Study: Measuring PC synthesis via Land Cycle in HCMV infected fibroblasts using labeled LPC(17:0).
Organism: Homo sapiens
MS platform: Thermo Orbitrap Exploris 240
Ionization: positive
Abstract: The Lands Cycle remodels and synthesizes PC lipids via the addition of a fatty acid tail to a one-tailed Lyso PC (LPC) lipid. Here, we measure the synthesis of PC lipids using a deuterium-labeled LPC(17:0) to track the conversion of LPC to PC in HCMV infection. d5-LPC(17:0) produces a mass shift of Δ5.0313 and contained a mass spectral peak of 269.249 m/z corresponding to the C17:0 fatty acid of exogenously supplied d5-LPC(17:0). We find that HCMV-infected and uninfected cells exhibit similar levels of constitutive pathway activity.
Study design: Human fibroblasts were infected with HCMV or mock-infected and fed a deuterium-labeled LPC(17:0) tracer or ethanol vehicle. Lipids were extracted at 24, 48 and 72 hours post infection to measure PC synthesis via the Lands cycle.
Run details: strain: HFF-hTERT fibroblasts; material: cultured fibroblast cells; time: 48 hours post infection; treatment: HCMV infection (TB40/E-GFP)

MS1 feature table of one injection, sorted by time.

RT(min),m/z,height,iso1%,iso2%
9.10,763.7463,6.6e4,-,-
9.10,723.7338,5.6e4,-,-
9.11,658.6110,5.4e5,43,21
9.11,840.7290,2.7e5,-,-
9.11,852.6838,1.9e5,58,-
9.11,708.6292,9.3e4,48,-
9.12,607.5668,8.6e4,37,-
9.14,812.6529,2.2e5,44,18
9.14,872.7012,2.2e5,23,-
9.14,829.6870,9.6e4,-,-
9.14,834.6335,6.7e4,61,-
9.14,678.6037,6.0e4,-,-
9.15,662.6450,5.0e5,43,13
9.15,644.6341,3.9e5,48,-
9.15,878.6996,1.7e5,61,-
9.15,763.7675,1.5e5,57,-
9.15,750.6974,1.1e5,47,-
9.15,944.7103,7.2e4,-,-
9.16,666.6033,1.8e5,51,-
9.17,671.5606,1.1e5,51,-
9.20,593.5505,4.3e5,42,-
9.20,684.6308,4.0e5,49,14
9.20,628.5870,1.9e5,33,-
9.21,633.5432,3.2e5,44,10
9.21,712.6816,3.1e5,44,12
9.21,649.5922,2.2e5,53,-
9.21,689.5848,8.7e4,50,-
9.21,768.7239,7.9e4,64,-
9.22,631.6137,1.2e5,40,-
9.24,1030.8053,6.6e4,-,-
9.25,896.7099,3.2e5,61,-
9.25,920.7103,2.2e5,65,-
9.26,830.6635,6.3e5,56,15
9.26,638.6436,7.3e4,44,-
9.27,852.6455,2.7e5,57,-
9.27,874.6239,1.1e5,50,-
9.29,878.6613,8.7e4,51,28
9.30,856.6786,1.7e5,58,-
9.32,843.7317,2.7e5,61,18
9.32,763.7468,1.7e5,-,-
9.32,795.7730,1.2e5,60,-
9.32,694.6524,1.1e5,41,-
9.32,822.6740,8.6e4,-,-
9.32,1062.9036,6.0e4,-,-
9.32,802.5841,6.0e4,-,-
9.32,730.5854,6.0e4,-,-
9.32,690.6567,5.7e4,-,-
9.32,751.5623,5.2e4,-,-
9.33,676.6407,4.8e5,43,-
9.33,694.6821,2.3e5,53,-
9.33,614.6236,2.2e5,-,-
9.33,1322.2634,2.2e5,86,49
9.33,776.7652,2.2e5,-,-
9.33,709.7184,2.1e5,41,-
9.33,740.6146,2.1e5,36,-
9.33,688.6003,2.0e5,46,-
9.33,615.6268,1.5e5,-,-
9.33,723.7337,1.3e5,63,-
9.33,858.6934,1.2e5,43,-
9.33,735.7152,1.0e5,39,-
9.33,791.7780,8.6e4,61,-
9.33,1301.2854,7.9e4,-,-
9.33,734.5974,7.7e4,53,-
9.33,946.7251,7.3e4,-,-
9.33,885.7136,7.0e4,-,-
9.33,1048.8152,6.8e4,-,-
9.33,1056.8203,6.5e4,-,-
9.33,710.6444,5.7e4,-,-
9.33,865.7137,5.3e4,-,-
9.33,766.6112,5.3e4,-,-
9.34,716.6339,9.1e4,-,-
9.34,697.6272,8.4e4,-,-
9.36,679.4305,2.1e5,45,-
9.36,780.5515,2.0e5,49,-
9.36,546.3594,5.9e4,-,-
9.37,756.6987,5.5e5,-,-
9.37,712.6453,5.1e5,47,-
9.37,481.4251,4.4e5,36,-
9.37,777.7823,3.5e5,50,14
9.37,699.6468,2.4e5,-,-
9.37,803.7778,1.3e5,49,-
9.37,697.6086,1.2e5,-,-
9.37,454.3972,1.2e5,-,-
9.37,692.6184,1.0e5,40,-
9.37,583.5662,8.7e4,-,-
9.37,702.6580,6.3e4,-,-
9.37,805.6880,5.9e4,-,-
9.37,724.6402,5.8e4,-,-
9.38,698.6432,2.8e5,-,-
9.38,691.5273,9.9e4,-,-
9.38,605.5482,7.5e4,-,-
9.38,653.5718,6.9e4,-,-
9.39,743.5414,9.4e4,-,-
9.39,396.3320,6.0e4,-,-
9.41,741.6795,4.6e5,31,-
9.41,884.7102,1.6e5,-,-
9.41,757.6996,1.3e5,-,-
9.42,509.4563,4.2e5,36,-
9.42,814.7142,8.3e4,-,-
9.42,210.1206,6.1e4,-,-
9.43,669.6137,7.0e5,-,-
9.43,686.6102,4.2e5,44,-
9.43,784.7192,3.7e5,56,-
9.43,705.5167,3.5e5,39,32
9.43,656.6185,3.3e5,52,-
9.43,709.5291,3.1e5,44,-
9.43,724.6802,3.1e5,39,-
9.43,830.6993,2.9e5,53,-
9.43,1300.1229,2.4e5,119,57
9.43,691.5652,2.4e5,48,-
9.43,1037.8358,2.0e5,77,-
9.43,769.7079,2.0e5,-,-
9.43,846.6949,1.6e5,-,-
9.43,812.7515,1.6e5,47,-
9.43,728.6600,1.5e5,60,-
9.43,685.6155,1.4e5,-,-
9.43,1032.8800,1.1e5,-,-
9.43,620.5610,1.0e5,-,-
9.43,285.2788,8.5e4,-,-
9.43,972.7419,8.3e4,-,-
9.43,223.0636,7.8e4,-,-
9.43,447.3466,7.7e4,-,-
9.43,919.5065,7.5e4,-,-
9.44,783.5339,4.1e5,48,-
9.44,777.5155,2.7e5,45,-
9.44,854.6995,1.4e5,63,-
9.44,1023.7472,1.3e5,91,-
9.44,713.5477,1.2e5,-,-
9.44,845.5030,1.0e5,-,-
9.44,671.6232,9.6e4,-,-
9.44,1187.9977,8.8e4,-,-
9.44,1005.7378,8.8e4,-,-
9.44,312.3262,5.6e4,-,-
9.44,701.2562,5.6e4,-,-
9.45,732.5342,1.7e5,-,-
9.45,630.4788,1.3e5,-,-
9.45,851.5200,1.2e5,-,-
9.45,880.7144,1.0e5,-,-
9.45,800.5235,9.4e4,-,-
9.45,773.5044,8.3e4,-,-
9.45,601.4863,7.3e4,-,-
9.45,467.2620,6.8e4,-,-
9.45,349.2950,5.3e4,-,-
9.46,846.2923,2.8e5,77,62
9.46,228.2322,5.6e4,-,-
9.48,804.6843,1.2e5,-,-
9.48,488.3006,7.2e4,-,-
9.48,209.2012,6.5e4,-,-
9.49,652.6601,6.6e5,42,11
9.49,735.7700,2.2e5,55,-
9.49,753.7805,1.9e5,42,-
9.49,674.6438,1.7e5,37,-
9.49,657.5851,1.3e5,-,-
9.49,668.6186,1.1e5,-,-
9.49,923.7293,1.1e5,-,-
9.49,847.6975,9.3e4,-,-
9.49,881.7178,7.6e4,-,-
9.49,521.4394,7.0e4,-,-
9.49,832.7049,6.8e4,-,-
9.49,506.4201,6.1e4,-,-
9.49,782.5681,5.7e4,-,-
9.50,857.7187,9.5e4,-,-
9.50,752.7133,5.5e4,66,-
9.50,367.3360,5.4e4,-,-
9.50,673.5747,5.3e4,-,-
9.50,810.5995,5.2e4,-,-
9.51,660.6657,7.4e4,52,-
9.51,768.7241,5.3e4,-,-
9.54,696.6143,6.6e4,-,-
9.55,689.5851,7.8e4,-,-
9.55,385.3466,6.8e4,-,-
9.55,678.6764,6.2e4,52,-
9.56,664.6605,2.5e5,47,10
9.56,646.6499,2.3e5,38,10
9.56,686.6421,1.5e5,42,-
9.56,765.7814,8.5e4,56,-
9.57,874.7168,1.2e5,-,-
9.59,694.6350,6.3e4,54,-
9.61,1058.8363,5.3e4,-,-
9.64,899.7294,4.8e5,30,-
9.64,703.5852,4.5e5,46,10
9.64,768.7077,3.4e5,54,14
9.64,740.6767,2.7e5,51,17
9.64,922.7255,2.0e5,-,-
9.64,856.7154,1.4e5,-,-
9.64,509.4565,1.3e5,31,-
9.64,537.4880,7.3e4,50,-
9.64,725.6412,5.5e4,-,-
9.67,621.5819,7.2e4,-,-
9.67,740.7121,7.1e4,59,-
9.69,858.6939,9.2e4,66,29
9.75,948.7412,6.5e4,60,-
9.78,700.6581,2.2e5,48,13
9.79,678.6762,3.8e5,50,12
9.79,660.6655,3.2e5,42,14
9.79,779.7968,1.4e5,55,-
9.79,886.7256,7.1e4,51,-
9.83,920.3113,1.1e5,-,-
9.83,921.3125,1.0e5,88,55
9.83,636.6651,5.8e4,46,-
9.83,912.7402,5.2e4,-,-
9.88,1054.2967,5.8e5,100,99
9.88,768.7074,5.7e5,41,13
9.88,740.6764,3.6e5,43,15
9.88,509.4563,1.7e5,35,-
9.88,725.6405,1.0e5,-,-
9.88,660.6144,9.6e4,57,-
9.88,719.5587,6.7e4,56,-
9.88,967.8203,6.6e4,69,-
9.88,925.7446,6.3e4,-,-
9.89,635.5973,4.6e5,44,13
9.89,754.7283,4.2e5,52,15
9.89,675.5900,3.6e5,47,13
9.89,670.6342,3.3e5,40,12
9.89,537.4877,1.1e5,50,-
9.89,740.7121,6.5e4,-,-
9.89,771.5726,5.3e4,45,-
9.90,712.6819,6.1e4,38,-
9.90,687.6764,5.5e4,-,-
9.91,924.7406,1.1e5,-,-
9.91,696.6500,1.1e5,56,-
9.91,1395.9304,7.3e4,100,40
9.92,1390.9750,1.1e5,129,48
9.92,701.6058,5.8e4,67,-
9.93,780.7441,6.0e4,45,-
9.94,451.4873,8.2e4,-,-
9.94,473.4693,5.6e4,-,-
9.99,900.7415,4.6e5,64,-
9.99,665.5694,5.4e4,-,-
10.00,874.7253,1.6e5,54,16
10.00,1416.9904,9.5e4,91,-
10.00,858.7306,5.5e4,-,-
10.01,806.7597,6.3e4,43,-
10.02,722.6666,8.7e4,62,-
10.02,902.7484,8.6e4,-,-
10.02,1421.9457,5.3e4,90,-
10.09,926.7570,2.3e5,62,-
10.10,679.6030,1.7e5,61,-
10.10,780.7240,6.2e4,-,-
10.10,884.7487,5.3e4,60,-
10.11,687.6766,7.7e4,50,-
10.14,766.7077,8.7e4,60,-
10.14,1443.0048,8.6e4,69,-
10.15,810.7548,5.3e5,57,16
10.15,994.3303,9.1e4,86,87
10.15,687.5690,5.4e4,44,-
10.16,731.6164,1.9e5,48,15
10.17,383.3310,1.1e5,27,-
10.17,797.7428,5.9e4,-,-
10.18,1128.3154,3.9e5,100,93
10.20,1392.9903,6.3e4,88,46
10.22,969.8363,6.6e4,58,-
10.22,1402.9815,5.5e4,-,-
10.23,630.6185,1.4e5,38,-
10.27,1419.0060,3.1e5,82,41
10.27,1423.9610,1.7e5,89,-
10.27,1445.9437,8.7e4,87,-
10.27,1401.9786,6.6e4,-,-
10.30,1425.9698,7.7e4,40,-
10.34,796.7390,2.4e5,58,20
10.34,782.7599,1.9e5,57,17
10.34,509.4564,7.0e4,-,-
10.35,731.6162,4.1e5,47,11
10.35,698.6660,1.8e5,45,-
10.35,703.6213,1.7e5,52,-
10.35,768.7079,1.6e5,-,-
10.35,663.6297,1.4e5,59,-
10.35,537.4876,7.2e4,36,-
10.35,753.6726,5.2e4,-,-
10.36,1449.9761,1.2e5,102,-
10.36,729.6374,6.4e4,57,-
10.38,724.6817,1.3e5,47,-
10.38,808.7753,7.6e4,67,-
10.38,1469.0213,5.6e4,-,-
10.39,1445.0213,2.2e5,81,-
10.39,1471.9576,6.0e4,120,-
10.43,1433.0210,7.7e4,67,-
10.43,890.8396,5.4e4,56,-
10.46,1070.3479,6.6e4,58,-
10.47,501.5006,7.6e4,-,-
10.47,546.3597,5.4e4,-,-
10.48,479.5187,1.4e5,41,-
10.48,750.6969,7.0e4,57,-
10.48,496.5452,6.2e4,-,-
10.49,1202.3341,3.1e5,119,-
10.49,1471.0363,1.2e5,85,-
10.53,655.5660,7.3e4,-,-
10.53,1476.9944,5.9e4,-,-
10.54,928.7722,1.6e5,55,-
10.54,817.6106,5.9e4,75,-
10.55,812.6551,2.5e5,55,20
10.55,896.7478,2.3e5,68,16
10.55,1421.0208,1.5e5,63,28
10.55,954.7882,9.3e4,-,-
10.55,1426.9806,6.5e4,-,-
10.55,795.6291,6.3e4,66,-
10.55,882.7324,5.6e4,-,-
10.58,1453.9998,8.7e4,-,-
10.59,1475.9893,8.0e4,-,-
10.59,1430.0107,8.0e4,72,47
10.60,681.5821,5.5e4,-,-
10.62,1447.0364,3.1e5,75,44
10.62,1451.9921,1.7e5,90,-
10.62,1473.9745,9.3e4,92,-
10.63,1495.9572,5.4e4,-,-
10.65,665.5248,6.2e4,46,-
10.67,660.5695,1.3e5,50,40
10.67,759.6472,1.1e5,-,-
10.68,744.6635,8.0e4,53,-
10.68,441.2976,7.2e4,-,-
10.69,838.7860,3.1e5,-,-
10.74,1473.0518,1.4e5,87,42
10.75,1478.0062,6.6e4,98,-
10.78,1277.3540,2.7e5,105,70
10.78,731.6523,7.3e4,51,-
10.79,1276.3534,2.0e5,-,-
10.79,726.6970,1.3e5,35,-
10.79,810.7912,9.4e4,46,-
10.80,754.6922,6.4e5,52,16
10.80,838.7861,5.1e5,55,19
10.80,759.6475,1.7e5,48,18
10.80,796.7391,7.1e4,-,-
10.80,1423.0368,5.7e4,82,-
10.83,824.7705,1.4e5,49,-
10.84,740.6764,1.2e5,46,15
10.84,752.7128,5.8e4,-,-
10.88,1450.0545,5.7e4,45,-
10.94,766.6921,1.4e5,49,-
10.95,897.6943,5.2e4,46,-
10.96,892.7386,1.6e5,67,-
10.97,976.8324,1.1e5,81,-
10.98,850.7858,1.4e5,57,19
10.98,1475.0681,1.3e5,88,38
10.98,1480.0222,6.7e4,85,-
10.98,507.5499,5.6e4,53,-
11.05,1350.3726,2.1e5,127,-
11.05,876.8013,1.3e5,66,-
11.06,792.7078,1.2e5,78,24
11.16,865.8048,5.9e4,-,-
11.19,780.7077,8.0e4,-,-
11.19,818.7234,8.0e4,55,-
11.19,903.8205,5.4e4,-,-
11.23,936.8022,9.7e4,52,-
11.23,915.6834,7.0e4,66,-
11.23,921.7650,5.2e4,-,-
11.24,899.7096,3.4e5,65,-
11.26,782.7235,3.2e5,51,15
11.26,867.8203,1.1e5,-,-
11.28,901.6472,1.1e5,50,-
11.28,806.7236,9.5e4,54,-
11.28,787.6786,5.8e4,-,-
11.30,885.6729,6.2e5,58,21
11.30,768.7077,5.8e5,47,15
11.30,852.8015,4.9e5,72,19
11.30,950.7951,4.6e5,68,23
11.30,863.6912,3.9e5,68,30
11.30,922.7647,2.6e5,57,23
11.30,907.7287,1.9e5,69,30
11.30,838.7858,1.7e5,46,-
11.30,773.6628,1.5e5,57,-
11.30,936.7780,9.1e4,69,-
11.30,902.8170,8.0e4,-,-
11.31,929.8361,5.8e4,-,-
11.32,844.7389,1.0e5,55,-
11.32,278.2454,9.9e4,-,-
11.33,1424.3905,1.7e5,134,-
11.34,1426.3905,3.3e5,76,44
11.34,720.6661,1.0e5,39,-
11.35,369.3516,1.5e5,-,-
11.36,617.5271,1.1e5,53,-
11.36,641.5265,5.2e4,-,-
11.38,850.7852,6.8e4,37,-
11.40,799.6787,2.9e5,48,12
11.40,864.8015,1.8e5,60,-
11.41,836.7703,9.6e4,62,-
11.42,868.7390,1.1e5,58,-
11.42,306.2768,6.4e4,-,-
11.44,912.8016,5.4e4,68,-
11.45,870.7545,7.0e5,69,-
11.45,954.8480,4.5e5,76,-
11.45,940.8305,1.5e5,57,-
11.46,875.7099,2.1e5,63,-
11.46,876.8014,6.8e4,-,-
11.51,938.8171,3.4e5,74,-
11.51,890.8170,2.2e5,49,-
11.51,953.8357,1.1e5,-,-
11.51,862.7861,1.1e5,48,-
11.51,928.8326,9.4e4,-,-
11.52,825.6943,2.6e5,56,23
11.52,866.8173,2.2e5,53,-
11.52,918.7030,1.1e5,-,-
11.53,787.6785,8.0e4,50,-
11.55,923.7807,2.1e5,66,27
11.55,917.6987,1.7e5,-,-
11.55,968.8551,1.6e5,-,-
11.55,952.8324,1.6e5,-,-
11.55,924.8373,8.8e4,54,-
11.55,551.3558,6.4e4,-,-
11.55,919.7037,5.5e4,-,-
11.56,758.6810,1.2e5,68,-
